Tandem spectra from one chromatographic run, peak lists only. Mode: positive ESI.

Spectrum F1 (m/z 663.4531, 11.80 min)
663.450; 100 | 608.386; 31 |
607.386; 47 | 551.326; 44 |
496.268; 24 | 495.267; 68 |
439.200; 53 | 383.142; 79 |
328.081; 22 | 327.078; 27

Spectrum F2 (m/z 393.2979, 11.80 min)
393.296; 100 | 381.283; 8 |
370.125; 8 | 335.205; 8 |
281.127; 8 | 267.928; 12 |
248.048; 8 | 191.072; 11 |
189.988; 10 | 123.043; 12

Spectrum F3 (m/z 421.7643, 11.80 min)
421.768; 42 | 359.208; 38 |
339.167; 47 | 337.166; 100 |
192.997; 41 | 189.008; 50 |
184.077; 42 | 140.986; 50 |
125.001; 64 | 86.098; 57

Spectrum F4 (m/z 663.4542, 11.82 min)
663.452; 89 | 608.399; 18 |
607.390; 38 | 551.323; 32 |
496.267; 26 | 495.268; 100 |
440.211; 20 | 384.143; 22 |
383.141; 40 | 327.076; 53

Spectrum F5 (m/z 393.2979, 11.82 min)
393.300; 100 | 391.335; 16 |
379.312; 16 | 377.066; 10 |
335.187; 10 | 184.075; 28 |
155.966; 13 | 155.037; 11 |
137.063; 10 | 113.097; 11

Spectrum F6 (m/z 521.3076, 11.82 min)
521.307; 100 | 519.266; 13 |
519.227; 10 | 317.076; 9 |
289.113; 9 | 253.101; 10 |
238.081; 11 | 184.072; 22 |
121.028; 11 | 117.058; 9

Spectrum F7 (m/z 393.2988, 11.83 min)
393.304; 100 | 334.311; 10 |
255.915; 15 | 243.849; 11 |
209.082; 12 | 205.021; 15 |
189.008; 11 | 177.054; 12 |
99.118; 14 | 93.070; 16

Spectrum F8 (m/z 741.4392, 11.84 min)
741.447; 100 | 549.289; 6 |
363.227; 6 | 349.165; 6 |
299.023; 8 | 219.031; 7 |
215.025; 7 | 184.072; 7 |
137.057; 7 | 80.950; 6

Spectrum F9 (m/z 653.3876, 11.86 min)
653.385; 100 | 651.124; 5 |
650.433; 5 | 596.301; 5 |
520.950; 5 | 238.995; 5 |
215.128; 5 | 187.984; 6 |
123.043; 6 | 80.949; 5

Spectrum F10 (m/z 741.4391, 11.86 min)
741.439; 100 | 464.150; 7 |
383.153; 8 | 323.082; 6 |
290.084; 11 | 263.078; 6 |
257.127; 9 | 210.045; 7 |
185.075; 7 | 137.060; 8

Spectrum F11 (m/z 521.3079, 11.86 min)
521.309; 100 | 454.011; 9 |
422.145; 7 | 404.492; 8 |
391.283; 7 | 346.984; 9 |
283.010; 7 | 240.192; 9 |
217.048; 9 | 193.045; 7

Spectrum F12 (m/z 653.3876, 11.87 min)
653.381; 100 | 605.161; 5 |
360.080; 7 | 261.182; 5 |
219.099; 6 | 207.174; 6 |
199.065; 9 | 178.994; 5 |
170.055; 7 | 113.024; 5

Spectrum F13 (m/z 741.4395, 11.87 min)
741.439; 100 | 603.596; 11 |
524.891; 9 | 503.106; 9 |
433.289; 10 | 281.056; 15 |
184.075; 25 | 149.044; 10 |
138.057; 8 | 81.035; 10

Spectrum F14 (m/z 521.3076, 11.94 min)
521.310; 100 | 491.366; 6 |
381.327; 6 | 373.903; 10 |
369.654; 8 | 309.174; 6 |
307.154; 8 | 306.938; 7 |
235.124; 6 | 137.131; 6

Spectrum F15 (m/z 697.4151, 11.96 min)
697.414; 100 | 695.628; 6 |
680.599; 6 | 477.190; 6 |
361.331; 6 | 231.030; 6 |
184.081; 16 | 173.128; 6 |
125.098; 6 | 89.061; 6

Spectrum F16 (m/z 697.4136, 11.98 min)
697.416; 100 | 694.626; 19 |
693.607; 7 | 678.569; 8 |
676.611; 8 | 341.298; 9 |
281.266; 7 | 271.116; 8 |
221.073; 8 | 207.101; 9

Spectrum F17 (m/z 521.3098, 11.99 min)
521.306; 100 | 436.391; 6 |
427.249; 5 | 416.949; 6 |
335.172; 6 | 266.766; 6 |
265.104; 6 | 225.150; 5 |
190.906; 7 | 99.045; 9

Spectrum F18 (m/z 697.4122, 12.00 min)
697.412; 100 | 695.610; 5 |
693.464; 5 | 516.956; 5 |
491.266; 5 | 445.138; 5 |
293.218; 6 | 225.067; 5 |
162.904; 5 | 107.132; 6

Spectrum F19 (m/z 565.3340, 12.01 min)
565.332; 100 | 479.207; 7 |
395.162; 7 | 311.322; 8 |
301.871; 6 | 283.284; 9 |
282.280; 16 | 193.128; 7 |
175.126; 6 | 111.119; 6

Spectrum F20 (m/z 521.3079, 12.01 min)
521.305; 100 | 519.358; 13 |
516.133; 10 | 507.553; 9 |
507.414; 9 | 498.272; 11 |
491.346; 10 | 264.272; 9 |
249.258; 10 | 126.098; 9

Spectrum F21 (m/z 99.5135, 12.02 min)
98.008; 56 | 97.011; 100 |
89.001; 4 | 88.006; 49 |
86.941; 3 | 83.997; 11 |
79.999; 11 | 79.001; 14 |
76.934; 3

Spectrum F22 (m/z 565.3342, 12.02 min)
565.334; 100 | 563.275; 4 |
562.363; 5 | 311.318; 6 |
310.313; 12 | 282.276; 8 |
275.989; 4 | 196.934; 4 |
186.950; 4 | 123.042; 9

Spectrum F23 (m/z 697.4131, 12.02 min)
697.412; 100 | 695.694; 5 |
695.334; 8 | 694.060; 7 |
581.773; 6 | 465.353; 6 |
253.999; 6 | 183.064; 9 |
123.043; 5 | 87.058; 6

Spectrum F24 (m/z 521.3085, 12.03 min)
521.310; 100 | 507.517; 6 |
499.298; 7 | 315.807; 6 |
313.112; 6 | 271.112; 8 |
207.039; 8 | 195.106; 7 |
177.055; 6 | 163.149; 11

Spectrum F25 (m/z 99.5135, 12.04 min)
98.008; 29 | 97.010; 100 |
89.001; 17 | 88.023; 6 |
88.006; 34 | 84.947; 6 |
79.999; 10 | 79.002; 13

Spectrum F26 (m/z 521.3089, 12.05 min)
521.306; 100 | 492.272; 6 |
448.075; 6 | 275.167; 7 |
235.138; 6 | 183.064; 6 |
179.066; 6 | 165.086; 8 |
140.073; 5 | 80.949; 9

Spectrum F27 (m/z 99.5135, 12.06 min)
98.008; 31 | 97.010; 100 |
93.997; 10 | 90.003; 9 |
89.002; 14 | 88.006; 70 |
86.941; 11 | 84.997; 8 |
83.087; 8 | 78.998; 9

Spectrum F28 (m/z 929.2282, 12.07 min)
929.237; 100 | 925.023; 36 |
809.588; 24 | 808.586; 24 |
432.265; 22 | 355.066; 25 |
324.995; 68 | 315.024; 23 |
184.070; 49 | 146.981; 26

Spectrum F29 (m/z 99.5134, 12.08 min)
98.007; 100 | 97.010; 90 |
89.001; 77 | 88.007; 31 |
84.066; 6 | 83.996; 14 |
82.939; 18 | 79.997; 16 |
79.003; 18

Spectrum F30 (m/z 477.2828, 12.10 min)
477.277; 100 | 475.402; 20 |
242.860; 17 | 225.046; 15 |
194.999; 19 | 184.975; 15 |
184.068; 23 | 171.015; 18 |
142.013; 14 | 115.075; 24

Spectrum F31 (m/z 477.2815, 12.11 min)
477.283; 100 | 475.401; 13 |
393.196; 9 | 255.119; 9 |
236.112; 9 | 187.108; 9 |
123.040; 14 | 115.053; 10 |
85.102; 13 | 80.947; 10

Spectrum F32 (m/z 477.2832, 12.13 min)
477.284; 100 | 475.392; 16 |
475.264; 10 | 407.209; 10 |
307.091; 9 | 252.138; 10 |
235.140; 10 | 181.052; 9 |
151.153; 14 | 109.101; 10

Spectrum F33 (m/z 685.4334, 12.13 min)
685.438; 100 | 413.336; 17 |
391.246; 16 | 373.198; 16 |
323.148; 30 | 211.101; 18 |
153.053; 17 | 133.103; 18 |
133.094; 16 | 101.098; 16

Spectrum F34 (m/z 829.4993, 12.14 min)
829.506; 23 | 827.670; 5 |
825.580; 5 | 646.349; 7 |
580.304; 5 | 499.801; 6 |
289.164; 6 | 184.076; 100 |
163.030; 7 | 146.986; 9

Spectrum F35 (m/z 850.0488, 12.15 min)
850.046; 17 | 809.060; 6 |
808.996; 15 | 808.004; 100 |
675.982; 8 | 372.098; 7 |
371.111; 6 | 243.938; 5 |
184.077; 17 | 175.136; 6

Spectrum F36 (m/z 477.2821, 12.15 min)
477.286; 100 | 475.410; 15 |
463.463; 11 | 251.048; 12 |
249.107; 12 | 184.074; 15 |
155.013; 10 | 149.135; 11 |
119.000; 15 | 109.067; 15

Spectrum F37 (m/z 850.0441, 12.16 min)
850.042; 25 | 809.007; 16 |
808.070; 12 | 808.001; 100 |
319.930; 10 | 248.906; 7 |
246.918; 8 | 245.936; 22 |
210.920; 8 | 184.072; 18

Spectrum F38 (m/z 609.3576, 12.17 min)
609.365; 100 | 607.325; 8 |
606.401; 5 | 435.192; 5 |
355.061; 7 | 331.182; 5 |
223.057; 6 | 195.150; 5 |
183.063; 6 | 122.971; 5

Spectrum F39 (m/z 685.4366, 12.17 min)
685.433; 100 | 683.899; 19 |
683.482; 20 | 611.339; 15 |
400.156; 19 | 395.159; 15 |
355.064; 15 | 309.172; 16 |
254.137; 19 | 225.052; 21

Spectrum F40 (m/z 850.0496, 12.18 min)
850.058; 12 | 808.996; 24 |
808.000; 100 | 675.982; 12 |
299.932; 13 | 299.066; 6 |
229.926; 8 | 184.077; 30 |
175.987; 6 | 135.120; 6

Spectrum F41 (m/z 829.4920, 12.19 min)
829.495; 66 | 827.706; 16 |
826.636; 16 | 671.721; 13 |
649.512; 11 | 507.382; 11 |
237.111; 12 | 184.074; 100 |
164.081; 11 | 95.055; 11

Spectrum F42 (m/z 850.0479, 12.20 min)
850.038; 14 | 810.006; 9 |
808.997; 23 | 807.999; 100 |
675.976; 10 | 451.951; 9 |
359.947; 11 | 319.942; 8 |
227.927; 11 | 184.074; 34

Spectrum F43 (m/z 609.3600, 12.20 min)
609.357; 100 | 607.071; 5 |
488.158; 4 | 485.979; 4 |
297.294; 4 | 255.125; 4 |
216.062; 5 | 133.088; 4 |
123.082; 4 | 123.047; 8

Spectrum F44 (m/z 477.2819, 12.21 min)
477.280; 100 | 475.404; 19 |
475.334; 13 | 419.246; 9 |
186.951; 7 | 183.064; 7 |
171.017; 23 | 166.058; 8 |
155.018; 7 | 143.106; 7

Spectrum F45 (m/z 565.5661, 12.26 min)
565.566; 62 | 328.351; 4 |
327.334; 20 | 311.315; 9 |
310.310; 100 | 309.328; 10 |
299.302; 7 | 283.281; 20 |
282.279; 77 | 281.295; 15

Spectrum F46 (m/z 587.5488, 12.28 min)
587.548; 100 | 585.292; 5 |
456.665; 3 | 417.220; 3 |
283.101; 3 | 267.133; 3 |
227.992; 3 | 164.985; 3 |
160.025; 4 | 155.067; 3

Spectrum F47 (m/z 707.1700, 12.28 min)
707.165; 100 | 664.063; 26 |
403.209; 23 | 371.103; 26 |
307.196; 19 | 271.065; 19 |
199.104; 21 | 171.142; 20 |
145.002; 21 | 123.084; 18

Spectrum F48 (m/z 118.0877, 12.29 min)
118.087; 100 | 104.939; 2 |
97.950; 3 | 94.945; 6 |
76.934; 11

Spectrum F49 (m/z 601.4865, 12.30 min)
601.484; 100 | 229.006; 18 |
213.007; 21 | 197.015; 16 |
196.979; 13 | 194.998; 29 |
181.002; 14 | 180.980; 14 |
179.001; 18 | 164.985; 12

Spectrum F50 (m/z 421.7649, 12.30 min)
420.209; 52 | 339.163; 100 |
337.171; 92 | 240.006; 29 |
221.056; 29 | 203.020; 35 |
184.075; 35 | 181.026; 34 |
149.025; 34 | 126.004; 32

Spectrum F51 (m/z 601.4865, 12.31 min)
601.482; 100 | 247.016; 19 |
213.006; 19 | 198.996; 17 |
197.013; 21 | 194.997; 39 |
180.982; 27 | 179.005; 13 |
164.987; 23 | 123.083; 14

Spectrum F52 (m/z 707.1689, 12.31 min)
707.169; 100 | 622.035; 18 |
591.676; 17 | 447.116; 18 |
387.174; 18 | 373.093; 22 |
335.218; 17 | 299.077; 24 |
281.052; 20 | 207.034; 20

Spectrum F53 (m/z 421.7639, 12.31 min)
339.170; 53 | 337.176; 100 |
226.051; 34 | 213.014; 38 |
199.022; 33 | 184.077; 46 |
179.068; 44 | 163.015; 57 |
86.098; 31 | 81.035; 31

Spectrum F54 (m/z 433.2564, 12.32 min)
433.260; 100 | 277.050; 14 |
194.997; 19 | 186.009; 13 |
184.074; 36 | 180.003; 17 |
178.996; 15 | 160.952; 12 |
135.003; 12 | 121.106; 14

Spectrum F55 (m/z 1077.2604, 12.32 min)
1077.264; 100 | 908.502; 18 |
445.108; 18 | 429.100; 17 |
355.067; 25 | 335.854; 16 |
297.078; 14 | 281.054; 23 |
263.034; 13 | 210.104; 15

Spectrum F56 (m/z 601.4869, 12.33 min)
601.487; 100 | 229.003; 24 |
214.985; 10 | 197.014; 15 |
196.975; 7 | 194.998; 27 |
182.994; 8 | 180.980; 10 |
179.001; 15 | 164.986; 8

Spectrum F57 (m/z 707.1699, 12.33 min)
707.169; 100 | 663.006; 14 |
643.000; 14 | 579.979; 20 |
439.857; 17 | 431.093; 17 |
405.013; 15 | 223.072; 26 |
213.085; 15 | 189.983; 13

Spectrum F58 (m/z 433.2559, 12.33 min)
433.256; 100 | 285.821; 12 |
214.006; 13 | 213.006; 18 |
197.060; 12 | 197.013; 26 |
184.072; 23 | 179.001; 19 |
153.059; 12 | 137.963; 15

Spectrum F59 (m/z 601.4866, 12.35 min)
601.485; 100 | 267.092; 13 |
247.012; 15 | 229.005; 14 |
214.989; 16 | 210.990; 26 |
197.008; 20 | 194.995; 31 |
179.002; 34 | 164.984; 16

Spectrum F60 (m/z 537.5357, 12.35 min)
537.531; 55 | 535.267; 5 |
444.803; 4 | 318.788; 7 |
299.306; 20 | 283.280; 8 |
282.280; 100 | 281.295; 34 |
184.888; 4 | 80.951; 5

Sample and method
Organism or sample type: Mus musculus
Acquired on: maXis 4G
Preparation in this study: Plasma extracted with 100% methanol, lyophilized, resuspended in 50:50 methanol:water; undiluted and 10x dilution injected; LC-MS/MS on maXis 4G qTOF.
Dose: 10x dilution
Extract: methanol
Setting: specific-pathogen-free
Material: peripheral blood plasma
Title: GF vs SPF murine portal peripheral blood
